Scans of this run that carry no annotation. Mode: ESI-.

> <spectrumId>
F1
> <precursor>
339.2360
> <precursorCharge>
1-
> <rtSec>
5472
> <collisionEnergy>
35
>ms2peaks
m/z 321.3512 I 100
m/z 183.0246 I 49
m/z 323.2370 I 49
m/z 271.1195 I 19
m/z 183.8994 I 10
m/z 295.2059 I 9
m/z 197.0868 I 6
m/z 275.1471 I 5
m/z 239.2816 I 4
m/z 169.9873 I 4

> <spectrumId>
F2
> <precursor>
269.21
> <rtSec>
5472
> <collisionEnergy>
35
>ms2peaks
m/z 251.1786 I 100
m/z 225.1665 I 90
m/z 209.2418 I 9
m/z 241.2710 I 6
m/z 96.8956 I 6
m/z 197.0824 I 6
m/z 236.9466 I 6
m/z 185.1056 I 5
m/z 163.0104 I 4
m/z 225.8773 I 4

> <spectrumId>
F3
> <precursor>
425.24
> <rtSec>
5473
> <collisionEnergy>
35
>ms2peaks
m/z 407.0350 I 100
m/z 389.0405 I 62
m/z 381.3726 I 59
m/z 409.0235 I 46
m/z 345.4154 I 30
m/z 353.3127 I 30
m/z 383.0388 I 27
m/z 363.4281 I 27
m/z 327.2452 I 26
m/z 350.9038 I 26

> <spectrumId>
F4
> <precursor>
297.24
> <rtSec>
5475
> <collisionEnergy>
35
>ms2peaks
m/z 279.3258 I 100
m/z 253.2550 I 58
m/z 169.1252 I 29
m/z 171.1033 I 29
m/z 183.0306 I 26
m/z 262.0030 I 12
m/z 281.1657 I 7
m/z 183.9675 I 5
m/z 197.0279 I 4
m/z 226.9095 I 2

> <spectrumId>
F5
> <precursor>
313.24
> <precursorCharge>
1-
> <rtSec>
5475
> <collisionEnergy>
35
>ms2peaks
m/z 295.1477 I 100
m/z 251.2596 I 63
m/z 253.0610 I 34
m/z 183.1772 I 8
m/z 277.2358 I 7
m/z 297.3281 I 7
m/z 138.8832 I 6
m/z 185.0960 I 5
m/z 255.0330 I 5
m/z 239.1380 I 5

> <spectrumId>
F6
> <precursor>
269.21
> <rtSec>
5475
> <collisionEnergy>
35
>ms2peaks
m/z 251.2118 I 100
m/z 225.1898 I 42
m/z 205.1122 I 9
m/z 241.0646 I 5
m/z 233.1116 I 3
m/z 201.0054 I 3
m/z 249.2075 I 2
m/z 151.1517 I 2
m/z 209.1297 I 2
m/z 97.0813 I 2

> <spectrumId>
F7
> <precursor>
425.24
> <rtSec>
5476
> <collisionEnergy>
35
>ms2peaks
m/z 407.4240 I 100
m/z 392.8036 I 35
m/z 379.1836 I 27
m/z 353.3855 I 26
m/z 367.3559 I 20
m/z 371.1169 I 19
m/z 241.1926 I 18
m/z 365.3496 I 16
m/z 381.2603 I 14
m/z 408.4801 I 13

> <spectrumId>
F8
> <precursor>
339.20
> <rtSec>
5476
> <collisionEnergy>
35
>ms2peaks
m/z 321.2379 I 100
m/z 182.9491 I 78
m/z 323.3289 I 63
m/z 277.3048 I 12
m/z 183.9451 I 12
m/z 295.3459 I 11
m/z 271.1937 I 9
m/z 197.0471 I 9
m/z 239.0265 I 6
m/z 198.0155 I 5

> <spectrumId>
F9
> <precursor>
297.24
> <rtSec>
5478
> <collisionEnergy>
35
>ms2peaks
m/z 182.9505 I 100
m/z 171.1299 I 59
m/z 169.1264 I 57
m/z 261.8247 I 30
m/z 183.9281 I 16
m/z 225.1790 I 14
m/z 281.1447 I 10
m/z 233.1305 I 10
m/z 251.1791 I 10
m/z 269.3376 I 7

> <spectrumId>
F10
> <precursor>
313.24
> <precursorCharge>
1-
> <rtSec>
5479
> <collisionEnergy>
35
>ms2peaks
m/z 295.1777 I 100
m/z 253.2267 I 50
m/z 269.2469 I 24
m/z 267.1889 I 13
m/z 213.2433 I 8
m/z 235.2666 I 7
m/z 241.1950 I 7
m/z 297.2717 I 7
m/z 249.2611 I 7
m/z 185.0631 I 6

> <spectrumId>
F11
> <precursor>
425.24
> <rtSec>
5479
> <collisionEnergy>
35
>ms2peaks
m/z 407.3679 I 100
m/z 406.6580 I 36
m/z 381.4128 I 34
m/z 379.3739 I 33
m/z 353.2178 I 27
m/z 389.9400 I 18
m/z 363.4046 I 18
m/z 408.1471 I 16
m/z 277.0280 I 16
m/z 389.0391 I 14

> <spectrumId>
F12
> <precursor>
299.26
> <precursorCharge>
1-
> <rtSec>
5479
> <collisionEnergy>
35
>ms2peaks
m/z 281.2531 I 100
m/z 253.1762 I 25
m/z 283.2833 I 21
m/z 255.2515 I 18
m/z 170.8958 I 9
m/z 237.2802 I 8
m/z 271.2322 I 6
m/z 263.9316 I 6
m/z 262.9896 I 6
m/z 282.2287 I 5

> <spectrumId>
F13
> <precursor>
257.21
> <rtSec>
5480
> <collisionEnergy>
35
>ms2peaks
m/z 239.0622 I 100
m/z 211.1853 I 40
m/z 213.1081 I 32
m/z 208.9925 I 11
m/z 220.8996 I 10
m/z 241.1351 I 8
m/z 131.8400 I 7
m/z 227.1080 I 7
m/z 184.9958 I 6
m/z 128.8686 I 6

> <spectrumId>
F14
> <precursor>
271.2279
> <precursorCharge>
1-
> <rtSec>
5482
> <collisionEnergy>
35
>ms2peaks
m/z 253.2642 I 100
m/z 197.1380 I 19
m/z 235.0905 I 13
m/z 227.2366 I 12
m/z 255.1041 I 11
m/z 213.0297 I 7
m/z 211.1621 I 4
m/z 209.2061 I 3
m/z 229.2539 I 3
m/z 122.9506 I 2

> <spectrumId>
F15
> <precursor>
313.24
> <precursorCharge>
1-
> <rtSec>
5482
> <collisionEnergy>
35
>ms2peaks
m/z 295.2719 I 100
m/z 269.1386 I 42
m/z 253.2958 I 32
m/z 213.2051 I 21
m/z 267.1580 I 20
m/z 184.9366 I 10
m/z 297.3137 I 9
m/z 277.1519 I 6
m/z 198.9642 I 5
m/z 270.3342 I 5

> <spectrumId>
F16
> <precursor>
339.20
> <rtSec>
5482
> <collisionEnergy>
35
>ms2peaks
m/z 321.1903 I 100
m/z 182.9818 I 60
m/z 323.3460 I 28
m/z 295.2898 I 11
m/z 197.0241 I 9
m/z 271.1073 I 7
m/z 183.9723 I 7
m/z 170.1493 I 7
m/z 239.1730 I 5
m/z 311.3003 I 4

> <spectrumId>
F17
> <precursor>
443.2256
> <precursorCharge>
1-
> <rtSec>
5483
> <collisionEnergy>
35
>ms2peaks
m/z 387.4702 I 100
m/z 353.3232 I 86
m/z 424.9085 I 77
m/z 293.0796 I 64
m/z 397.2011 I 45
m/z 399.2058 I 36
m/z 381.3817 I 32
m/z 425.7585 I 23
m/z 383.2871 I 20
m/z 400.0074 I 13

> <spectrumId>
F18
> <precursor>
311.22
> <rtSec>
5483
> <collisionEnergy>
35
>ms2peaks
m/z 182.9560 I 100
m/z 293.2018 I 31
m/z 184.0478 I 20
m/z 197.1196 I 11
m/z 247.1913 I 10
m/z 198.1394 I 6
m/z 212.1520 I 5
m/z 169.9173 I 5
m/z 283.3065 I 4
m/z 211.1296 I 3

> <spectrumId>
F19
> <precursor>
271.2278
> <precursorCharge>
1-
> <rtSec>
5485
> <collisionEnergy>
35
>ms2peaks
m/z 253.1321 I 100
m/z 225.1736 I 74
m/z 197.1971 I 28
m/z 227.2756 I 15
m/z 255.1586 I 12
m/z 235.1327 I 12
m/z 209.0709 I 10
m/z 92.8699 I 5
m/z 212.0540 I 2
m/z 242.9389 I 2

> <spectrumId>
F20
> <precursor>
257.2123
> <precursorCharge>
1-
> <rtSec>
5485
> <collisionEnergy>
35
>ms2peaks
m/z 239.0487 I 100
m/z 211.1702 I 100
m/z 213.1745 I 83
m/z 241.0211 I 66
m/z 195.1865 I 23
m/z 221.0643 I 17
m/z 197.2174 I 15
m/z 173.2184 I 10
m/z 182.9433 I 8
m/z 202.8060 I 6

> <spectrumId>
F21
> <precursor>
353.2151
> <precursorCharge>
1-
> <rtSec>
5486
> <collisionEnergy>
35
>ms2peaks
m/z 335.3150 I 100
m/z 337.1879 I 14
m/z 259.3093 I 9
m/z 291.2082 I 5
m/z 295.9182 I 4
m/z 308.8077 I 3
m/z 325.3644 I 3
m/z 297.3255 I 3
m/z 336.3340 I 3

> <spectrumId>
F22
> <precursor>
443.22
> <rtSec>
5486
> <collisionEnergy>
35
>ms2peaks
m/z 387.3148 I 100
m/z 425.1107 I 72
m/z 399.1695 I 57
m/z 397.0874 I 33
m/z 407.2448 I 33
m/z 353.1670 I 24
m/z 337.1904 I 21
m/z 355.1942 I 21
m/z 243.0711 I 18
m/z 229.2616 I 15

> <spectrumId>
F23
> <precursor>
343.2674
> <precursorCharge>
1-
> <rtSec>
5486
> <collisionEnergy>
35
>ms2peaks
m/z 325.3095 I 100
m/z 299.3154 I 8
m/z 311.3324 I 4
m/z 326.2374 I 4
m/z 213.1202 I 3
m/z 323.1878 I 3
m/z 327.3258 I 2
m/z 209.1508 I 2

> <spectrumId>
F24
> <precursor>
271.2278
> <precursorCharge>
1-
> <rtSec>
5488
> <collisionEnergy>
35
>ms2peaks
m/z 225.2796 I 100
m/z 253.2399 I 94
m/z 197.1952 I 33
m/z 227.0559 I 21
m/z 235.2462 I 11
m/z 183.1282 I 7
m/z 255.0488 I 4
m/z 211.2659 I 4
m/z 229.0843 I 4
m/z 191.0931 I 3

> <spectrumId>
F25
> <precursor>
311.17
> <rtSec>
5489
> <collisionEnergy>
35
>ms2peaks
m/z 182.9771 I 100
m/z 293.2902 I 41
m/z 184.0845 I 17
m/z 197.1430 I 14
m/z 247.2736 I 12
m/z 170.0068 I 6
m/z 292.6873 I 6
m/z 98.9620 I 4
m/z 198.0181 I 4
m/z 239.2620 I 4

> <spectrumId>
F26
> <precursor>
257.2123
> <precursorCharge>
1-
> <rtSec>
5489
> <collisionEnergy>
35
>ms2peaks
m/z 239.0932 I 100
m/z 213.1329 I 35
m/z 241.2800 I 34
m/z 227.1345 I 30
m/z 221.0463 I 29
m/z 163.0486 I 15
m/z 239.7845 I 12
m/z 242.7684 I 9
m/z 198.9920 I 8
m/z 173.1335 I 8

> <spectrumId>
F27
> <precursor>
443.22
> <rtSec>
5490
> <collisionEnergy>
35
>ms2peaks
m/z 425.3756 I 100
m/z 424.3271 I 44
m/z 407.4052 I 36
m/z 337.3459 I 34
m/z 399.2647 I 32
m/z 353.1020 I 32
m/z 293.0262 I 28
m/z 339.1892 I 21
m/z 397.3418 I 20
m/z 359.2940 I 20

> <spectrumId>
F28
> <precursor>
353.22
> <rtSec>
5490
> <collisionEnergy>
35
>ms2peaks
m/z 335.2718 I 100
m/z 337.3733 I 17
m/z 259.2979 I 7
m/z 309.2859 I 6
m/z 317.1829 I 4
m/z 336.1206 I 3
m/z 199.1966 I 3
m/z 297.3246 I 3
m/z 121.1054 I 2
m/z 315.2453 I 2

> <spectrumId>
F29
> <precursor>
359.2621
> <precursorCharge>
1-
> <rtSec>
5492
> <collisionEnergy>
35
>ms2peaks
m/z 341.3305 I 100
m/z 343.3655 I 4

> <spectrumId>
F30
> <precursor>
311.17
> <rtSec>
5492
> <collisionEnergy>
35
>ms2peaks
m/z 182.9892 I 100
m/z 293.1347 I 46
m/z 247.2318 I 16
m/z 267.2997 I 15
m/z 196.9577 I 13
m/z 184.0591 I 13
m/z 225.1922 I 8
m/z 198.1305 I 8
m/z 169.8435 I 6
m/z 239.1979 I 5

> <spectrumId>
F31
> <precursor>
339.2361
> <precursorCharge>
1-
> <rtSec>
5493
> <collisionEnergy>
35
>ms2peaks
m/z 321.2855 I 100
m/z 182.9428 I 65
m/z 323.2403 I 28
m/z 271.2314 I 15
m/z 295.2048 I 8
m/z 183.9583 I 6
m/z 225.2210 I 5
m/z 245.2886 I 5
m/z 275.2702 I 4
m/z 198.0827 I 4

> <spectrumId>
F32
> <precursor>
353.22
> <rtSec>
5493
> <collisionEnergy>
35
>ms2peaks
m/z 335.2767 I 100
m/z 337.3077 I 25
m/z 259.2228 I 9
m/z 309.1870 I 9
m/z 336.2246 I 4
m/z 317.1264 I 3
m/z 269.1229 I 3
m/z 306.7694 I 3

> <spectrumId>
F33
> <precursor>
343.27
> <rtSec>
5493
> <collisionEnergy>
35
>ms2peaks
m/z 325.3437 I 100
m/z 299.3285 I 10
m/z 298.6910 I 5
m/z 327.0883 I 3
m/z 297.7436 I 3
m/z 258.9683 I 3
m/z 306.3461 I 2

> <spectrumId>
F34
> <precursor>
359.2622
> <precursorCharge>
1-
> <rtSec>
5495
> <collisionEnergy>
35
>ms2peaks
m/z 341.3791 I 100
m/z 343.3087 I 3

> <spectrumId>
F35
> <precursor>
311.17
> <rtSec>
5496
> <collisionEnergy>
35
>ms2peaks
m/z 182.9884 I 100
m/z 249.2243 I 49
m/z 293.2528 I 38
m/z 267.2115 I 18
m/z 184.0309 I 16
m/z 196.9432 I 11
m/z 247.2387 I 8
m/z 198.0316 I 6
m/z 225.1978 I 6
m/z 170.0363 I 3

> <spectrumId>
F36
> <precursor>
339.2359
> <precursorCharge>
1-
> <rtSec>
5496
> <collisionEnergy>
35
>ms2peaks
m/z 321.3979 I 100
m/z 182.9873 I 59
m/z 184.0479 I 10
m/z 271.2716 I 9
m/z 295.3290 I 8
m/z 277.3408 I 8
m/z 322.8774 I 7
m/z 197.0499 I 5
m/z 225.0058 I 4
m/z 169.9261 I 3

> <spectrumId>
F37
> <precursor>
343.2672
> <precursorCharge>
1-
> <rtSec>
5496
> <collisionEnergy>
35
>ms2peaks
m/z 325.3066 I 100
m/z 299.2227 I 16
m/z 241.1172 I 5
m/z 281.2189 I 3
m/z 307.0560 I 3

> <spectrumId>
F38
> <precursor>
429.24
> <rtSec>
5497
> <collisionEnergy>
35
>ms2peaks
m/z 339.3243 I 100
m/z 411.0424 I 99
m/z 385.1970 I 88
m/z 341.3977 I 70
m/z 361.3212 I 69
m/z 328.8242 I 64
m/z 385.9917 I 54
m/z 371.3509 I 47
m/z 412.3914 I 46
m/z 309.1036 I 42

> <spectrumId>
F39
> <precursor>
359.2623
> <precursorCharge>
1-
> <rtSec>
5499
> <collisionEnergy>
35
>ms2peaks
m/z 341.2921 I 100
m/z 343.3853 I 3

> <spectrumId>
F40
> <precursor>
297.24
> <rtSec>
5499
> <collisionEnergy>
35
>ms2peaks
m/z 279.2111 I 100
m/z 253.3076 I 60
m/z 182.9720 I 54
m/z 171.0776 I 31
m/z 261.7689 I 16
m/z 184.0223 I 15
m/z 225.2352 I 12
m/z 169.1883 I 8
m/z 197.1604 I 6
m/z 267.9557 I 5

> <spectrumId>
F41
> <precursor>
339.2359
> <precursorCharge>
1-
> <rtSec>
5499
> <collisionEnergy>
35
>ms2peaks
m/z 321.2439 I 100
m/z 183.0468 I 67
m/z 323.3863 I 37
m/z 183.9848 I 9
m/z 276.7453 I 5
m/z 169.9634 I 5
m/z 319.1529 I 3
m/z 243.7410 I 3
m/z 239.1713 I 3
m/z 129.1156 I 3

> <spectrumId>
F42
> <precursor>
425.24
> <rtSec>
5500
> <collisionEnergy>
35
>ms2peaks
m/z 407.8009 I 100
m/z 407.1565 I 87
m/z 381.3715 I 53
m/z 397.2017 I 38
m/z 357.1698 I 35
m/z 353.4068 I 33
m/z 405.9944 I 32
m/z 383.9224 I 31
m/z 136.8822 I 21
m/z 172.8582 I 20

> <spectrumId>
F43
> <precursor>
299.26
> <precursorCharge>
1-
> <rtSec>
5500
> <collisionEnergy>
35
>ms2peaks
m/z 281.1827 I 100
m/z 253.2692 I 56
m/z 283.1627 I 39
m/z 263.1224 I 15
m/z 284.0890 I 13
m/z 261.9107 I 12
m/z 282.2117 I 12
m/z 225.1685 I 10
m/z 227.2550 I 9
m/z 241.2462 I 9

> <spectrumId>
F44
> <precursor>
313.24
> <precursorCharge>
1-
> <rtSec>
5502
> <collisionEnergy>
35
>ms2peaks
m/z 295.2318 I 100
m/z 253.2463 I 73
m/z 251.2130 I 56
m/z 269.2081 I 31
m/z 267.2278 I 21
m/z 184.8852 I 17
m/z 241.0871 I 11
m/z 297.0103 I 9
m/z 213.0933 I 8
m/z 186.1784 I 6

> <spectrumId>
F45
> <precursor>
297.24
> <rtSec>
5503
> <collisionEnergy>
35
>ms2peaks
m/z 253.2314 I 100
m/z 279.2884 I 57
m/z 182.9540 I 37
m/z 171.0928 I 17
m/z 183.9052 I 13
m/z 262.0348 I 10
m/z 196.9248 I 9
m/z 225.2405 I 8
m/z 184.9961 I 5
m/z 155.0844 I 5

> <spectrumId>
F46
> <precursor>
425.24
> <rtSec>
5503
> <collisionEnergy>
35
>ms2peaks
m/z 407.2878 I 100
m/z 371.2006 I 30
m/z 353.2023 I 21
m/z 388.7915 I 21
m/z 297.1347 I 13
m/z 277.2799 I 13
m/z 357.2728 I 12
m/z 365.2030 I 12
m/z 408.3008 I 10
m/z 409.4857 I 10

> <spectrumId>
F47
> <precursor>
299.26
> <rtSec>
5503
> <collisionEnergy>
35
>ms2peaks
m/z 281.2094 I 100
m/z 253.1744 I 45
m/z 283.2302 I 38
m/z 254.7218 I 30
m/z 263.2834 I 26
m/z 227.1037 I 13
m/z 261.9245 I 11
m/z 237.2809 I 9
m/z 282.0997 I 8
m/z 172.0411 I 8

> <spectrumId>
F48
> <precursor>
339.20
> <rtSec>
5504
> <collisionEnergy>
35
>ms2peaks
m/z 321.2701 I 100
m/z 183.0551 I 58
m/z 323.3440 I 25
m/z 295.3481 I 16
m/z 245.2356 I 8
m/z 275.2240 I 7
m/z 271.2502 I 7
m/z 170.0137 I 5
m/z 239.1591 I 5
m/z 197.0419 I 5

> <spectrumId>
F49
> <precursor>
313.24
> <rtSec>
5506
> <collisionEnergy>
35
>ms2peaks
m/z 295.2970 I 100
m/z 253.1751 I 73
m/z 185.0806 I 15
m/z 269.0640 I 13
m/z 267.2025 I 12
m/z 297.1804 I 11
m/z 199.1725 I 10
m/z 296.2861 I 10
m/z 270.9250 I 9
m/z 184.0189 I 8

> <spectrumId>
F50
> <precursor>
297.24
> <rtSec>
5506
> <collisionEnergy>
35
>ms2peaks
m/z 279.3260 I 100
m/z 253.2116 I 84
m/z 183.0342 I 74
m/z 261.7819 I 25
m/z 171.0271 I 23
m/z 184.0688 I 15
m/z 196.9614 I 12
m/z 251.1954 I 12
m/z 198.0324 I 11
m/z 269.0594 I 6

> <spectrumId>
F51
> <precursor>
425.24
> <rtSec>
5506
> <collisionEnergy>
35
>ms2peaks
m/z 407.3770 I 100
m/z 389.3555 I 17
m/z 353.4098 I 11
m/z 313.3670 I 10
m/z 327.4025 I 10
m/z 328.2427 I 9
m/z 242.0348 I 8
m/z 335.3324 I 8
m/z 343.3625 I 7
m/z 337.4137 I 7

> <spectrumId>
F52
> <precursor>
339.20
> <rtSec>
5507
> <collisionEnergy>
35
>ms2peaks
m/z 321.2272 I 100
m/z 183.0181 I 67
m/z 323.2900 I 26
m/z 295.1575 I 12
m/z 271.1957 I 11
m/z 184.0237 I 7
m/z 311.3012 I 4
m/z 283.1288 I 4
m/z 277.1938 I 4
m/z 197.1139 I 3

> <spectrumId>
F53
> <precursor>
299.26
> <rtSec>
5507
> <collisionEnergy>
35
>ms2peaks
m/z 281.1541 I 100
m/z 283.1397 I 54
m/z 253.2489 I 42
m/z 261.9580 I 16
m/z 237.2756 I 16
m/z 263.2657 I 14
m/z 267.1440 I 10
m/z 183.1713 I 10
m/z 283.9799 I 10
m/z 256.1071 I 9

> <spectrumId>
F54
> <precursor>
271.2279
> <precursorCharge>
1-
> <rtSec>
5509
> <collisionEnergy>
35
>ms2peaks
m/z 225.2352 I 100
m/z 253.2591 I 98
m/z 197.1341 I 45
m/z 227.2406 I 12
m/z 183.2321 I 11
m/z 235.2667 I 8
m/z 255.2343 I 7
m/z 251.0999 I 6
m/z 241.2638 I 5
m/z 193.2436 I 5

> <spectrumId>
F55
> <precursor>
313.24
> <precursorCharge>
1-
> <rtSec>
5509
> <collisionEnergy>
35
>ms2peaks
m/z 295.2765 I 100
m/z 253.2574 I 70
m/z 251.2726 I 47
m/z 185.0602 I 16
m/z 212.8188 I 13
m/z 267.1735 I 10
m/z 183.0575 I 9
m/z 297.2901 I 8
m/z 276.8973 I 4
m/z 184.1309 I 3

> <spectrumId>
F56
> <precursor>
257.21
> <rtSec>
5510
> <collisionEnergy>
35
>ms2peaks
m/z 239.1445 I 100
m/z 213.0775 I 25
m/z 220.8419 I 18
m/z 195.1137 I 18
m/z 241.2157 I 12
m/z 197.2156 I 11
m/z 199.1250 I 10
m/z 167.0572 I 10
m/z 240.0252 I 7
m/z 124.0714 I 7

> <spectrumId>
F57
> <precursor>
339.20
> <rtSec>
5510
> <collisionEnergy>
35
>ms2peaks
m/z 321.2985 I 100
m/z 183.0405 I 58
m/z 323.3006 I 35
m/z 271.3304 I 15
m/z 197.0378 I 9
m/z 184.0546 I 7
m/z 295.1956 I 7
m/z 275.3315 I 6
m/z 267.2669 I 6
m/z 255.2921 I 5

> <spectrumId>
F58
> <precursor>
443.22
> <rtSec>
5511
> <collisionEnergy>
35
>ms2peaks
m/z 387.4463 I 100
m/z 353.4050 I 43
m/z 397.2091 I 35
m/z 388.2422 I 33
m/z 293.1861 I 28
m/z 337.4120 I 24
m/z 425.4450 I 24
m/z 426.3208 I 23
m/z 389.4265 I 21
m/z 253.2932 I 16

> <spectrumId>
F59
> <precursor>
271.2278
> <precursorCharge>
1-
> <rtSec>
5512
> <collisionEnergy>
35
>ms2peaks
m/z 225.2594 I 100
m/z 253.2524 I 91
m/z 197.1499 I 45
m/z 227.1602 I 20
m/z 235.0605 I 12
m/z 183.2070 I 10
m/z 211.1950 I 4
m/z 199.0517 I 3
m/z 128.9276 I 3
m/z 233.0132 I 2

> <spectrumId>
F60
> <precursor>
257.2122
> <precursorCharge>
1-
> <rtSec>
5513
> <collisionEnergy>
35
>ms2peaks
m/z 239.1191 I 100
m/z 241.1026 I 46
m/z 213.1570 I 42
m/z 220.9639 I 26
m/z 227.2615 I 19
m/z 129.0993 I 11
m/z 115.0267 I 10
m/z 169.0547 I 10
m/z 185.0468 I 8
m/z 93.0117 I 7

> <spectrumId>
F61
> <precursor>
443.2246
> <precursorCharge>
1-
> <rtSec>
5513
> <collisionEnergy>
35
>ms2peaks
m/z 425.2318 I 100
m/z 353.3224 I 56
m/z 398.8844 I 43
m/z 389.3964 I 28
m/z 399.6946 I 24
m/z 397.3633 I 22
m/z 261.1519 I 12
m/z 259.2482 I 12
m/z 292.8001 I 11
m/z 359.2557 I 11

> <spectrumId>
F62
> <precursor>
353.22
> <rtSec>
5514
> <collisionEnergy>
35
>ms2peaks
m/z 335.3053 I 100
m/z 337.3399 I 24
m/z 259.2647 I 13
m/z 309.3735 I 8
m/z 182.9236 I 3
m/z 336.2055 I 2

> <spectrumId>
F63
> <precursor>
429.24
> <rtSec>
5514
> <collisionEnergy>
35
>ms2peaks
m/z 339.3052 I 100
m/z 341.2942 I 100
m/z 411.2324 I 84
m/z 369.0244 I 71
m/z 357.4412 I 52
m/z 297.2998 I 51
m/z 179.0013 I 34
m/z 383.1368 I 31
m/z 147.0684 I 24
m/z 184.9650 I 21

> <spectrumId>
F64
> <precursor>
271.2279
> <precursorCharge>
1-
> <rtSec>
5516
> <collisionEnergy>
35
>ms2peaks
m/z 253.2860 I 100
m/z 197.1638 I 35
m/z 235.2068 I 23
m/z 251.2376 I 15
m/z 255.1447 I 13
m/z 211.2493 I 5
m/z 177.1050 I 3
m/z 205.0988 I 3
m/z 229.0848 I 2
m/z 130.9853 I 2

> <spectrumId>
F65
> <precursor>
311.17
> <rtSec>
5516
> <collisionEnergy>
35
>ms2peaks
m/z 182.9701 I 100
m/z 293.2083 I 56
m/z 184.1016 I 17
m/z 247.2983 I 16
m/z 197.0700 I 15
m/z 267.3360 I 10
m/z 198.0918 I 8
m/z 239.0610 I 7
m/z 225.1036 I 6
m/z 169.9599 I 5

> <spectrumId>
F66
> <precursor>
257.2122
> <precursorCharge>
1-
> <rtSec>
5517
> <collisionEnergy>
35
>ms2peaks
m/z 239.0505 I 100
m/z 213.1495 I 54
m/z 197.0409 I 31
m/z 74.9005 I 24
m/z 195.0927 I 21
m/z 221.0186 I 19
m/z 228.9544 I 16
m/z 94.8771 I 14
m/z 241.1920 I 12
m/z 230.1061 I 9

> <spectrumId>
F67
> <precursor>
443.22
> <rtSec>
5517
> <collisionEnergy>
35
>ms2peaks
m/z 387.4261 I 100
m/z 353.4085 I 55
m/z 425.2298 I 48
m/z 293.0587 I 45
m/z 398.8808 I 32
m/z 407.3157 I 32
m/z 389.4760 I 29
m/z 399.9956 I 28
m/z 245.0974 I 19
m/z 404.9540 I 15

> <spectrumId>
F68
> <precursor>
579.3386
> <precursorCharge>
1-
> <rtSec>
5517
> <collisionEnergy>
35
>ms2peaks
m/z 536.1929 I 100
m/z 535.3812 I 88
m/z 533.1944 I 57
m/z 561.2419 I 47
m/z 357.3115 I 43
m/z 451.3450 I 41
m/z 487.5839 I 34
m/z 325.0754 I 31
m/z 321.3478 I 31
m/z 564.3753 I 27

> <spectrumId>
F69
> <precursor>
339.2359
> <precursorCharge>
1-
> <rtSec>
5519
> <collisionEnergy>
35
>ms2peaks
m/z 321.3121 I 100
m/z 182.9869 I 65
m/z 323.3787 I 16
m/z 295.1546 I 10
m/z 320.6967 I 8
m/z 311.3634 I 6
m/z 183.9891 I 6
m/z 197.0357 I 5
m/z 322.3656 I 5
m/z 170.0536 I 5

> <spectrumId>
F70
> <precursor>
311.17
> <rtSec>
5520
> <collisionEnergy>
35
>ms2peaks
m/z 182.9406 I 100
m/z 249.2173 I 44
m/z 293.1735 I 36
m/z 247.1329 I 15
m/z 184.0352 I 14
m/z 267.3270 I 13
m/z 197.0272 I 10
m/z 227.1784 I 7
m/z 198.1373 I 5
m/z 225.1967 I 4

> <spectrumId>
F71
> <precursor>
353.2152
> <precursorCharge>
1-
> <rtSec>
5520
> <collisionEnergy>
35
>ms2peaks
m/z 335.2466 I 100
m/z 337.3421 I 21
m/z 309.2518 I 9
m/z 269.0655 I 5
m/z 257.2248 I 4
m/z 317.2015 I 4
m/z 307.3425 I 3
m/z 325.0676 I 3
m/z 284.9591 I 3

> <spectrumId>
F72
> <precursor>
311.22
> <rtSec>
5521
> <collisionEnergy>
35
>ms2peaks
m/z 182.9360 I 100
m/z 249.2663 I 47
m/z 293.2071 I 39
m/z 247.1815 I 16
m/z 184.0491 I 16
m/z 197.1504 I 13
m/z 198.0833 I 5
m/z 211.2049 I 4
m/z 253.2022 I 4
m/z 170.0704 I 3

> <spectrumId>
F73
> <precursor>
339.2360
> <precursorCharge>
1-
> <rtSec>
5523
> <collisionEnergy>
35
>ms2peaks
m/z 321.2664 I 100
m/z 183.0352 I 61
m/z 323.3662 I 33
m/z 271.2968 I 13
m/z 184.0051 I 10
m/z 311.3210 I 5
m/z 198.0623 I 5
m/z 322.6678 I 5
m/z 277.2186 I 4
m/z 319.3417 I 4

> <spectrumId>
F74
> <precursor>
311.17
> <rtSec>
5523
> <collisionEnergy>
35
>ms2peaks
m/z 182.9835 I 100
m/z 293.2063 I 47
m/z 249.3117 I 36
m/z 184.0648 I 17
m/z 247.2461 I 16
m/z 197.0995 I 11
m/z 267.2275 I 9
m/z 239.2180 I 8
m/z 198.1083 I 7
m/z 170.0522 I 4

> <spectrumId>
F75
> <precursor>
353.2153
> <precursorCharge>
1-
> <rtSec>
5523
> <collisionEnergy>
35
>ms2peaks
m/z 335.2937 I 100
m/z 337.3454 I 17
m/z 309.1033 I 12
m/z 241.2803 I 5
m/z 293.0624 I 5
m/z 317.0341 I 5
m/z 325.2801 I 4
m/z 265.2628 I 4
m/z 310.0530 I 3
m/z 183.0921 I 3

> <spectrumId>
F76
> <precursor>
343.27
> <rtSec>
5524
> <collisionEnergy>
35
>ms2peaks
m/z 325.2589 I 100
m/z 299.2657 I 14
m/z 311.3585 I 13
m/z 327.2343 I 7
m/z 297.2223 I 3
m/z 298.1943 I 3
m/z 294.8246 I 2
m/z 287.2046 I 2
m/z 304.9188 I 2
m/z 226.2536 I 2

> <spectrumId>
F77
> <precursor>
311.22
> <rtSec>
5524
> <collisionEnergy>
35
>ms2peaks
m/z 182.9745 I 100
m/z 293.2639 I 50
m/z 247.1708 I 28
m/z 184.0192 I 23
m/z 267.1767 I 15
m/z 197.0620 I 14
m/z 198.0112 I 11
m/z 239.0005 I 9
m/z 169.9330 I 8
m/z 225.0076 I 6

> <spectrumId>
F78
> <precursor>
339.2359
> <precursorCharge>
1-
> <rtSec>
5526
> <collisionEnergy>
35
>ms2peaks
m/z 321.2966 I 100
m/z 183.1004 I 72
m/z 323.3289 I 30
m/z 169.8516 I 10
m/z 271.3391 I 9
m/z 183.8873 I 8
m/z 197.0644 I 8
m/z 322.1024 I 8
m/z 295.1586 I 6
m/z 239.1528 I 5

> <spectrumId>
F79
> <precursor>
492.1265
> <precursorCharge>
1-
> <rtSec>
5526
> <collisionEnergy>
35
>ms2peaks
m/z 456.2150 I 100
m/z 454.2341 I 57
m/z 455.1968 I 21
m/z 473.4380 I 15
m/z 446.2894 I 7
m/z 474.2750 I 6
m/z 475.5712 I 4
m/z 463.5652 I 2
m/z 365.3625 I 2
m/z 202.9105 I 2

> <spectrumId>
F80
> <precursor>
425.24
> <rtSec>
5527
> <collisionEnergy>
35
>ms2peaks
m/z 407.3501 I 100
m/z 381.1444 I 36
m/z 363.3300 I 33
m/z 379.4140 I 26
m/z 365.3266 I 24
m/z 371.1049 I 20
m/z 335.2348 I 16
m/z 353.2700 I 15
m/z 331.2558 I 15
m/z 409.1501 I 12

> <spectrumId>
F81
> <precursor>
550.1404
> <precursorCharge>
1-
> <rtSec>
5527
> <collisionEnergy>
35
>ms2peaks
m/z 219.8083 I 100
m/z 454.2252 I 84
m/z 514.2831 I 73
m/z 201.8376 I 26
m/z 540.6586 I 21
m/z 531.4346 I 15
m/z 504.0462 I 15
m/z 512.2226 I 12
m/z 535.7387 I 12
m/z 532.4628 I 10

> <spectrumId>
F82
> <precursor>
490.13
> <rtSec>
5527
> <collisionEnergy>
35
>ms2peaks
m/z 454.1720 I 100
m/z 471.5643 I 8
m/z 472.2934 I 5
m/z 453.2659 I 4
m/z 294.1065 I 4
m/z 455.2965 I 3
m/z 452.1369 I 3
m/z 363.1887 I 2

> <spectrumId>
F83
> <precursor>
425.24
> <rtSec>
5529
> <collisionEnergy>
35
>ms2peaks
m/z 407.2385 I 100
m/z 353.3438 I 75
m/z 369.3285 I 42
m/z 381.0294 I 38
m/z 379.1870 I 24
m/z 406.3276 I 22
m/z 380.3692 I 19
m/z 256.9403 I 18
m/z 389.3061 I 17
m/z 373.3722 I 17

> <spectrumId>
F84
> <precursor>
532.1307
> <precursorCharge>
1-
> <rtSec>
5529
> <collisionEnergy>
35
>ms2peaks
m/z 496.2373 I 100
m/z 497.3714 I 25
m/z 257.9131 I 15
m/z 242.9827 I 12
m/z 514.2254 I 11
m/z 284.9268 I 10
m/z 485.7476 I 9
m/z 411.1837 I 7
m/z 271.0021 I 7
m/z 513.3774 I 7

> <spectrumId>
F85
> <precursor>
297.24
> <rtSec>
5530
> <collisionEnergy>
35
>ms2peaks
m/z 253.3165 I 100
m/z 279.2524 I 77
m/z 182.9894 I 65
m/z 171.0985 I 17
m/z 184.0731 I 16
m/z 262.0651 I 13
m/z 197.9468 I 10
m/z 225.1640 I 8
m/z 223.1667 I 8
m/z 196.9680 I 7

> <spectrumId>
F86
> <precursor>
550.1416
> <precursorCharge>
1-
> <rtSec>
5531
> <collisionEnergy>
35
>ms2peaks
m/z 454.1852 I 100
m/z 531.6431 I 68
m/z 493.3515 I 66
m/z 506.0474 I 58
m/z 504.8265 I 50
m/z 512.5007 I 33
m/z 532.7690 I 32
m/z 201.9482 I 31
m/z 478.1768 I 26
m/z 220.9202 I 21

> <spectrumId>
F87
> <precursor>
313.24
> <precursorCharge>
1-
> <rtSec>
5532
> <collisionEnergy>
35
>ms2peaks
m/z 295.3184 I 100
m/z 253.2322 I 64
m/z 269.3026 I 22
m/z 297.2759 I 16
m/z 184.9409 I 14
m/z 199.0162 I 8
m/z 203.1873 I 8
m/z 225.2134 I 6
m/z 197.0736 I 6
m/z 277.2643 I 6

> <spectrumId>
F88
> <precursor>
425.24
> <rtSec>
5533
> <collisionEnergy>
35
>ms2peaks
m/z 407.3334 I 100
m/z 389.4666 I 39
m/z 353.3674 I 34
m/z 365.4257 I 22
m/z 381.3949 I 20
m/z 345.4112 I 20
m/z 367.2190 I 20
m/z 379.3026 I 18
m/z 335.3192 I 16
m/z 393.2251 I 15

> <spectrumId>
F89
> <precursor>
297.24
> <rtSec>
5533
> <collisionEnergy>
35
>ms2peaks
m/z 253.3113 I 100
m/z 182.9897 I 91
m/z 279.2962 I 68
m/z 184.0706 I 22
m/z 261.8224 I 19
m/z 225.2344 I 16
m/z 197.0579 I 14
m/z 171.0372 I 14
m/z 198.0590 I 11
m/z 281.1183 I 7

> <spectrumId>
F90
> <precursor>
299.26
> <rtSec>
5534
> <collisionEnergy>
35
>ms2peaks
m/z 281.1104 I 100
m/z 253.2245 I 39
m/z 255.2355 I 32
m/z 283.1522 I 31
m/z 263.1882 I 22
m/z 263.9312 I 22
m/z 254.2465 I 15
m/z 281.7390 I 15
m/z 237.2756 I 14
m/z 262.0083 I 13

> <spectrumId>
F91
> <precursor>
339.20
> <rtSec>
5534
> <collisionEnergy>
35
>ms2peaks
m/z 321.3267 I 100
m/z 182.8777 I 85
m/z 323.3310 I 51
m/z 271.1624 I 12
m/z 196.8218 I 11
m/z 169.9644 I 10
m/z 275.3154 I 8
m/z 184.0057 I 8
m/z 320.3990 I 8
m/z 303.0392 I 7

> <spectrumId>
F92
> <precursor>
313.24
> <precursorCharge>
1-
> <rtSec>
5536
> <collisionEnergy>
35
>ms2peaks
m/z 295.2511 I 100
m/z 253.3206 I 47
m/z 184.9950 I 36
m/z 267.1926 I 30
m/z 269.2820 I 29
m/z 249.2216 I 19
m/z 171.1163 I 18
m/z 297.1187 I 15
m/z 241.1740 I 14
m/z 268.3283 I 14

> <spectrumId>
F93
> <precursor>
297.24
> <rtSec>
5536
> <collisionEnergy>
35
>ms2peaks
m/z 253.2869 I 100
m/z 182.9583 I 69
m/z 279.3276 I 64
m/z 184.1167 I 20
m/z 261.9660 I 14
m/z 171.0317 I 12
m/z 197.0141 I 10
m/z 281.1551 I 8
m/z 237.2296 I 7
m/z 233.0302 I 6

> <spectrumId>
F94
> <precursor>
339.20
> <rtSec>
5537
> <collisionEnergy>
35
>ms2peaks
m/z 321.2774 I 100
m/z 182.9550 I 54
m/z 323.2790 I 27
m/z 271.3348 I 15
m/z 197.0988 I 9
m/z 184.0196 I 6
m/z 254.8714 I 6
m/z 169.9472 I 6
m/z 239.1604 I 6
m/z 311.3610 I 5

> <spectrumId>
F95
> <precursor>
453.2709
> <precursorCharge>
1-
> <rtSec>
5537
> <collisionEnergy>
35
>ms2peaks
m/z 407.3463 I 100
m/z 435.2475 I 18
m/z 409.2552 I 9
m/z 200.9641 I 5
m/z 365.2359 I 4
m/z 417.4687 I 3
m/z 339.2608 I 3
m/z 257.0269 I 3
m/z 411.1150 I 3
m/z 408.3584 I 2

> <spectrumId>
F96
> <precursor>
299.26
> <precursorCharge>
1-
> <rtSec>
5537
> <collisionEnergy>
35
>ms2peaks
m/z 281.3358 I 100
m/z 253.2463 I 40
m/z 255.2811 I 35
m/z 283.3007 I 31
m/z 227.1752 I 13
m/z 185.0780 I 9
m/z 284.0654 I 8
m/z 261.7736 I 8
m/z 204.9749 I 7
m/z 142.9247 I 7

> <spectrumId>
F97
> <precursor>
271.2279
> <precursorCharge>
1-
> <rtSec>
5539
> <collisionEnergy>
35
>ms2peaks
m/z 253.2169 I 100
m/z 235.2464 I 19
m/z 227.2154 I 12
m/z 211.2084 I 10
m/z 209.2404 I 9
m/z 241.1897 I 7
m/z 239.2384 I 3
m/z 213.1712 I 3
m/z 243.2522 I 3
m/z 177.2164 I 2

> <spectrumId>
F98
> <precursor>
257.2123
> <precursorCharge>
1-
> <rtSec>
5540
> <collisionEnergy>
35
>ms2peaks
m/z 239.0686 I 100
m/z 195.0441 I 31
m/z 213.1019 I 28
m/z 197.1636 I 25
m/z 220.9962 I 18
m/z 241.0987 I 11
m/z 242.2660 I 8
m/z 202.8951 I 8
m/z 93.0741 I 8
m/z 239.9580 I 8

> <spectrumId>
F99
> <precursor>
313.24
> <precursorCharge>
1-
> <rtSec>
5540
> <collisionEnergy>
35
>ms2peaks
m/z 295.2890 I 100
m/z 251.2973 I 65
m/z 253.3052 I 52
m/z 269.1998 I 35
m/z 185.0763 I 18
m/z 297.2794 I 18
m/z 267.1015 I 10
m/z 249.3125 I 8
m/z 213.1631 I 8
m/z 197.1567 I 8

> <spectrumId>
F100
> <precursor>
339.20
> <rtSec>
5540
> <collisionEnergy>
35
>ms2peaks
m/z 321.2585 I 100
m/z 183.0304 I 69
m/z 323.3323 I 34
m/z 183.8795 I 13
m/z 271.2215 I 11
m/z 295.0420 I 8
m/z 311.2180 I 5
m/z 277.2376 I 5
m/z 297.1468 I 4
m/z 197.0946 I 4

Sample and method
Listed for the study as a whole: food metagenome, blank sample
Acquired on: LTQ-FT (Thermo Fisher Scientific)
Sample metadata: food: Yogurt; organism: food metagenome
Project: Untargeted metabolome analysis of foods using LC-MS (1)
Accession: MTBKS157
